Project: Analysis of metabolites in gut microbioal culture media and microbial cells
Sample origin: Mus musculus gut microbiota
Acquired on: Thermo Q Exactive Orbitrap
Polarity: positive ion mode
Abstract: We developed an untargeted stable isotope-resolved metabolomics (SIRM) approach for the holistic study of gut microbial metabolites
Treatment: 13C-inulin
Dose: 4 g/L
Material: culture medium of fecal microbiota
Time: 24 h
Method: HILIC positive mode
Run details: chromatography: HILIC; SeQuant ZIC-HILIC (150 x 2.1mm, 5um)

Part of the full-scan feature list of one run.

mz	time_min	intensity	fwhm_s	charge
277.0969	5.16	2.1e6	9	-
159.0276	5.16	2.1e6	11	-
311.1539	5.16	1.9e6	11	-
171.1025	5.16	1.8e6	11	-
612.4239	5.16	1.6e6	13	-
276.1371	5.16	1.4e6	13	-
213.0980	5.16	1.3e6	19	-
79.0544	5.16	1.0e6	11	-
144.1018	5.19	4.7e6	17	-
271.1496	5.19	4.6e6	17	-
126.1009	5.19	3.8e6	16	-
269.1430	5.19	3.5e6	19	-
237.0864	5.19	2.9e6	16	-
77.0386	5.19	2.8e6	19	-
190.0860	5.19	2.5e6	20	-
331.1644	5.19	2.3e6	14	1
132.0967	5.19	2.3e6	24	-
148.0755	5.19	2.1e6	20	-
278.1002	5.19	1.9e6	10	-
334.1324	5.19	1.8e6	7	-
157.0969	5.19	1.7e6	13	-
268.1034	5.19	1.7e6	7	-
263.1052	5.19	1.7e6	9	-
313.1608	5.19	1.6e6	9	-
178.0112	5.19	1.5e6	13	-
165.0778	5.19	1.3e6	17	-
104.0615	5.19	1.3e6	7	-
120.1165	5.21	3.9e6	20	-
193.0969	5.21	3.8e6	16	-
270.1464	5.21	3.4e6	21	-
120.0467	5.21	2.9e6	20	-
169.0932	5.21	1.6e6	19	-
500.2331	5.21	1.5e6	41	-
197.1030	5.21	1.4e6	20	-
210.1231	5.21	1.2e6	13	-
274.0863	5.21	1.2e6	10	-
151.1253	5.24	5.3e6	14	-
217.1179	5.24	2.8e6	51	-
272.1530	5.24	2.0e6	16	-
161.0343	5.24	1.7e6	11	-
312.1572	5.24	1.7e6	13	-
314.1639	5.24	1.6e6	14	-
186.0759	5.24	1.3e6	16	-
406.1664	5.24	1.2e6	9	-
455.2610	5.24	1.1e6	23	-
182.0267	5.24	1.0e6	9	-
213.0865	5.26	6.6e6	17	-
268.1397	5.26	5.3e6	17	-
147.0938	5.26	3.5e6	17	-
140.0703	5.26	3.0e6	16	-
395.1912	5.26	1.7e6	11	-
138.0545	5.26	1.2e6	14	-
160.1161	5.26	9.6e5	11	-
237.0977	5.26	8.9e5	7	-
135.1118	5.28	3.5e6	14	-
169.0605	5.28	2.7e6	14	-
125.0976	5.28	9.3e5	23	-
170.0745	5.31	8.8e5	26	-
158.0268	5.31	8.5e5	38	-
156.0765	5.33	7.7e6	14	-
186.0869	5.33	2.8e6	13	-
130.0498	5.33	1.1e6	14	-
217.0637	5.33	8.3e5	17	-
254.1235	5.33	8.2e5	21	-
163.0525	5.35	3.3e6	19	-
439.2192	5.35	2.2e6	13	-
126.0773	5.35	1.7e6	10	-
381.1755	5.35	1.3e6	11	-
294.1539	5.35	1.3e6	13	-
288.1390	5.35	1.3e6	10	-
220.1174	5.35	1.2e6	21	-
289.1423	5.35	1.0e6	9	-
194.0841	5.35	1.0e6	43	-
203.1022	5.35	8.6e5	21	-
102.0916	5.35	8.5e5	11	-
128.0818	5.35	8.3e5	13	-
351.1655	5.35	8.1e5	7	-
209.1030	5.35	8.1e5	7	-
287.1356	5.38	3.8e6	16	-
235.1184	5.38	2.9e6	6	-
263.1055	5.38	1.3e6	9	-
243.1334	5.38	1.2e6	14	-
202.1457	5.38	1.1e6	11	-
286.1320	5.38	1.0e6	14	-
215.0927	5.38	9.7e5	21	-
290.1457	5.38	9.3e5	13	-
72.0815	5.40	2.1e6	20	-
156.0879	5.40	1.1e6	7	-
181.0631	5.40	9.8e5	19	-
135.1014	5.40	8.9e5	17	-
199.0710	5.43	6.5e6	13	-
177.0599	5.43	2.1e6	24	-
119.0492	5.43	1.4e6	7	-
296.1224	5.43	1.3e6	11	-
287.1801	5.43	1.1e6	23	-
288.1835	5.45	5.1e6	20	-
136.0754	5.45	5.1e6	11	-
320.0724	5.45	4.8e6	20	-
347.1914	5.45	3.1e6	11	-
255.1332	5.45	2.5e6	24	-
230.0952	5.45	2.4e6	20	1
214.0472	5.45	2.3e6	13	-
229.9970	5.45	2.0e6	9	-
133.0145	5.45	1.7e6	16	-
200.1390	5.45	1.4e6	11	-
238.0797	5.45	1.2e6	4	-
193.0462	5.45	8.6e5	11	-
175.0532	5.45	8.3e5	17	-
119.0897	5.47	7.3e6	13	-
132.1414	5.47	6.5e6	23	-
263.0398	5.47	2.9e6	17	-
255.1266	5.47	2.4e6	13	-
232.1287	5.47	1.7e6	34	-
273.1371	5.47	1.6e6	13	-
323.1728	5.47	1.6e6	13	-
261.0331	5.47	1.3e6	13	-
190.1070	5.47	1.3e6	14	-
471.2181	5.47	1.2e6	26	-
242.0563	5.47	1.0e6	16	-
206.1218	5.47	9.3e5	7	-
165.0543	5.47	9.1e5	10	-
75.0314	5.47	9.0e5	10	-
151.9831	5.47	8.7e5	10	-
579.4423	5.47	8.4e5	24	-
132.0942	5.50	5.7e6	20	-
120.0389	5.50	5.6e6	16	-
235.1183	5.50	4.4e6	4	-
254.1129	5.50	4.1e6	17	-
251.1495	5.50	2.5e6	10	-
118.0322	5.50	2.5e6	17	-
195.0527	5.50	2.3e6	11	-
86.1187	5.50	1.8e6	44	-
152.0703	5.50	1.6e6	13	-
134.0599	5.50	1.5e6	27	-
118.0815	5.50	1.2e6	9	-
217.0464	5.50	1.1e6	11	-
255.1442	5.50	9.7e5	13	-
405.2347	5.52	6.3e6	14	1
364.1604	5.52	6.2e6	31	-
305.1909	5.52	4.5e6	23	-
132.1116	5.52	3.3e6	23	-
88.0583	5.52	3.2e6	14	-
132.0851	5.52	2.9e6	14	-
173.1282	5.52	2.3e6	31	-
404.2314	5.52	1.8e6	10	-
209.0772	5.52	1.6e6	16	-
164.0703	5.52	1.6e6	19	-
326.1149	5.52	1.4e6	6	-
245.1125	5.52	1.2e6	6	-
86.0881	5.52	1.0e6	10	-
132.1085	5.55	8.0e6	21	-
86.0940	5.55	5.0e6	14	-
578.4392	5.55	1.5e6	16	-
360.2118	5.55	1.3e6	11	-
557.3637	5.55	1.1e6	14	-
321.1106	5.55	1.0e6	7	-
238.1191	5.55	9.9e5	7	-
319.1152	5.57	1.6e6	13	-
172.1077	5.57	1.3e6	10	-
223.1016	5.57	1.2e6	11	-
168.0322	5.59	3.6e6	33	-
355.1964	5.59	1.9e6	30	-
450.2091	5.59	1.8e6	11	-
136.0059	5.59	1.1e6	10	-
87.0939	5.62	3.1e6	27	-
237.1228	5.62	1.8e6	11	-
242.1127	5.62	1.7e6	9	-
86.0996	5.64	6.5e6	27	-
212.0405	5.64	5.8e6	26	-
247.1071	5.64	4.5e6	17	1
275.1015	5.64	2.9e6	41	-
267.1273	5.64	2.9e6	11	-
291.1750	5.64	2.1e6	9	-
175.1074	5.64	2.0e6	27	-
200.1641	5.64	2.0e6	16	-
83.0497	5.64	1.8e6	10	-
287.1705	5.64	1.8e6	16	-
198.0870	5.64	1.7e6	13	-
200.0936	5.64	1.6e6	24	-
365.1638	5.64	1.4e6	7	-
287.1018	5.64	1.3e6	7	-
75.0316	5.64	1.3e6	11	-
150.1217	5.64	1.1e6	13	-
385.1703	5.64	1.0e6	24	-
211.1290	5.64	9.9e5	11	-
397.2283	5.64	9.7e5	9	-
140.0683	5.64	8.6e5	13	-
132.1423	5.66	6.9e6	34	-
330.1554	5.66	6.7e6	10	1
275.1243	5.66	5.8e6	19	-
173.0918	5.66	3.2e6	16	-
229.1176	5.66	3.0e6	16	-
118.0818	5.66	3.0e6	13	-
209.1280	5.66	1.7e6	13	-
157.0969	5.66	1.5e6	11	-
149.1184	5.66	1.5e6	7	-
358.1960	5.66	1.4e6	21	-
118.1202	5.66	1.3e6	27	-
259.1394	5.66	1.2e6	6	-
86.1021	5.66	1.1e6	9	-
214.0363	5.66	1.1e6	7	-
212.1129	5.66	1.1e6	11	-
248.1233	5.66	8.2e5	10	-
183.0760	5.69	8.6e5	7	-
132.0621	5.71	5.2e6	41	-
69.0706	5.71	2.6e6	7	-
227.1384	5.74	2.1e6	14	-
453.2455	5.74	1.9e6	24	-
118.0528	5.74	1.0e6	13	-
404.2490	5.74	9.6e5	7	-
452.2423	5.74	9.3e5	7	-
342.1760	5.74	8.1e5	9	-
184.0635	5.76	5.0e6	14	-
344.2172	5.76	1.1e6	7	-
276.1277	5.76	9.7e5	17	-
358.2324	5.76	8.4e5	9	-
112.0507	5.81	6.4e6	14	-
139.0977	5.81	3.4e6	13	-
143.1177	5.81	2.3e6	7	-
123.1030	5.81	2.0e6	23	-
119.0834	5.81	1.4e6	11	-
258.1443	5.81	1.0e6	11	-
114.0573	5.81	9.8e5	6	-
69.0706	5.83	6.0e6	7	-
72.0815	5.83	3.5e6	20	-
209.0916	5.83	2.2e6	19	-
226.0949	5.83	1.7e6	21	-
388.2540	5.83	9.5e5	7	-
247.0796	5.85	8.9e5	9	-
294.1806	5.88	2.2e6	19	-
73.0839	5.90	1.6e6	11	-
137.1237	5.90	1.1e6	9	-
241.1540	5.95	6.7e6	37	1
164.0564	5.95	2.4e6	16	-
212.1024	5.95	2.1e6	7	-
229.0965	5.95	1.8e6	14	-
138.0489	5.95	1.7e6	11	-
131.0896	5.95	1.3e6	20	-
360.2121	5.95	1.0e6	17	-
134.1027	5.95	9.3e5	10	-
277.1388	5.95	8.8e5	14	-
141.0595	5.95	8.3e5	9	-
259.1282	5.97	2.7e6	13	-
271.1757	5.97	2.7e6	11	-
208.0964	5.97	2.4e6	19	-
196.0965	5.97	1.7e6	11	-
230.0953	5.97	1.3e6	16	-
326.1814	5.97	1.2e6	10	-
398.2023	5.97	1.2e6	6	-
133.1103	5.97	1.1e6	17	-
179.0925	5.97	1.0e6	20	-
184.0825	5.97	9.9e5	11	-
578.4391	5.97	8.9e5	9	-
271.1393	5.97	8.9e5	16	-
207.1521	5.97	8.3e5	13	-
194.0842	5.97	8.1e5	7	-
289.1387	6.00	1.7e6	14	-
132.1187	6.00	1.6e6	16	-
308.1020	6.00	1.3e6	10	-
73.0839	6.02	1.2e6	9	-
115.0755	6.02	1.2e6	16	-
200.1641	6.02	1.0e6	19	-
325.0878	6.04	4.4e6	47	1
249.0975	6.04	2.1e6	14	-
357.2313	6.04	1.4e6	16	-
610.2731	6.04	1.2e6	13	1
212.1026	6.04	1.1e6	6	-
288.1059	6.04	9.9e5	13	-
267.1209	6.04	9.5e5	13	-
175.0863	6.07	2.7e6	19	-
357.2121	6.07	1.1e6	16	-
118.0652	6.07	9.6e5	11	-
174.1234	6.07	8.7e5	9	-
290.1161	6.09	2.2e6	24	1
191.0481	6.09	1.4e6	30	-
253.1055	6.09	1.1e6	14	-
193.1696	6.12	3.7e6	11	-
235.0821	6.12	1.2e6	13	-
197.0684	6.12	1.2e6	10	-
195.1123	6.12	1.2e6	17	-
172.0713	6.12	1.0e6	10	-
253.1943	6.12	8.2e5	60	-
133.0316	6.14	4.3e6	7	-
120.0929	6.14	1.0e6	7	-
139.0580	6.14	9.9e5	23	-
143.0715	6.14	9.4e5	6	-
217.0967	6.16	7.5e6	17	1
144.0805	6.16	2.7e6	16	-
155.0448	6.19	9.5e5	21	-
201.1227	6.19	9.1e5	24	-
276.1303	6.21	3.2e6	14	1
274.1234	6.21	2.3e6	16	-
347.1915	6.21	1.3e6	17	-
152.0646	6.21	1.0e6	7	-
275.1272	6.23	2.5e6	14	-
273.1201	6.23	2.4e6	14	-
171.0914	6.23	1.9e6	14	-
129.0971	6.23	9.4e5	6	-
120.0930	6.26	2.4e6	7	-
169.0757	6.26	1.6e6	13	1
176.0477	6.26	1.2e6	24	-
166.0441	6.26	1.1e6	19	-
122.0997	6.28	6.5e6	10	-
84.0813	6.28	5.5e6	13	1
171.0761	6.28	2.9e6	17	-
146.0269	6.28	2.8e6	30	1
344.1916	6.28	2.5e6	9	1
164.0373	6.28	1.5e6	16	-
148.0336	6.28	1.1e6	17	-
88.0761	6.28	9.8e5	11	-
142.0690	6.31	8.1e6	27	1
74.0971	6.31	6.2e6	14	-
253.1289	6.31	6.0e6	21	-
425.7413	6.31	2.7e6	14	2
238.0792	6.31	2.3e6	14	-
355.1967	6.31	1.7e6	24	1
176.0919	6.31	1.3e6	27	-
130.0992	6.31	1.3e6	10	-
328.1971	6.31	1.1e6	14	-
288.1911	6.31	1.1e6	17	-
146.1649	6.31	9.5e5	27	-
158.0810	6.33	2.8e6	23	-
365.1479	6.33	1.5e6	13	-
126.0549	6.33	1.4e6	17	-
133.1052	6.35	7.4e6	13	-
242.1494	6.35	8.3e5	16	-
254.1322	6.38	9.3e5	19	-
74.0971	6.42	5.0e6	27	-
166.0530	6.42	2.2e6	16	-
179.1539	6.42	2.2e6	20	1
260.1963	6.42	2.2e6	24	1
344.1724	6.42	1.8e6	11	-
196.1183	6.42	1.3e6	26	-
346.1800	6.42	1.2e6	13	-
362.1371	6.42	1.1e6	13	-
571.3071	6.42	1.0e6	10	-
392.1475	6.45	7.0e6	10	1
74.0881	6.45	4.1e6	9	-
154.0715	6.45	4.1e6	16	-
148.0966	6.45	3.5e6	14	-
102.0375	6.45	3.4e6	19	1
145.0970	6.45	2.9e6	13	1
136.0418	6.45	2.6e6	14	-
102.0553	6.45	2.0e6	19	-
589.2711	6.45	1.7e6	16	1
388.1525	6.45	1.6e6	31	-
155.0748	6.45	1.5e6	14	-
212.0771	6.45	1.1e6	26	-
118.0323	6.45	9.8e5	17	-
214.1286	6.45	9.1e5	20	-
240.1337	6.45	8.7e5	16	-
175.0169	6.47	2.6e6	14	-
354.1787	6.47	1.7e6	13	-
137.0452	6.47	1.3e6	14	-
244.1287	6.50	6.9e6	10	1
115.0868	6.50	4.1e6	10	-
162.0758	6.50	3.0e6	17	-
144.0654	6.50	2.9e6	23	-
227.1022	6.50	2.5e6	11	1
226.1181	6.50	2.2e6	11	-
120.0479	6.50	1.8e6	13	-
114.0574	6.50	1.6e6	10	-
279.1190	6.50	1.2e6	7	-
215.1022	6.50	1.2e6	14	-
251.1158	6.50	1.2e6	10	-
323.1472	6.50	1.1e6	10	-
112.0508	6.50	9.7e5	10	-
70.0659	6.50	8.9e5	19	-
124.0586	6.52	5.4e6	16	-
130.1591	6.52	4.3e6	10	-
188.0703	6.52	3.9e6	17	1
309.0896	6.52	2.9e6	7	-
346.1965	6.52	2.8e6	10	-
273.0897	6.52	1.9e6	10	-
104.0709	6.52	1.8e6	24	-
644.3021	6.52	1.6e6	10	1
202.1822	6.52	1.5e6	11	-
81.0452	6.52	1.5e6	7	-
389.2207	6.52	1.3e6	14	-
162.0217	6.52	1.2e6	23	-
110.0715	6.52	1.2e6	7	-
401.2486	6.52	1.1e6	7	-
106.0775	6.52	9.9e5	9	-
391.2290	6.52	9.7e5	17	-
345.1760	6.52	9.6e5	17	-
205.1696	6.52	8.7e5	10	-
226.1069	6.52	8.6e5	6	-
163.0986	6.52	8.3e5	7	-
278.1155	6.54	2.7e6	19	-
307.0950	6.54	2.1e6	11	-
196.0964	6.54	1.2e6	7	-
446.2415	6.54	1.1e6	6	-
161.0920	6.54	1.1e6	7	-
294.1539	6.54	9.6e5	11	-
430.2284	6.54	8.3e5	10	-
259.0918	6.57	6.7e6	7	-
141.0202	6.57	5.4e6	6	-
133.0597	6.57	5.0e6	7	-
200.0484	6.57	3.3e6	9	-
183.0762	6.57	2.7e6	9	-
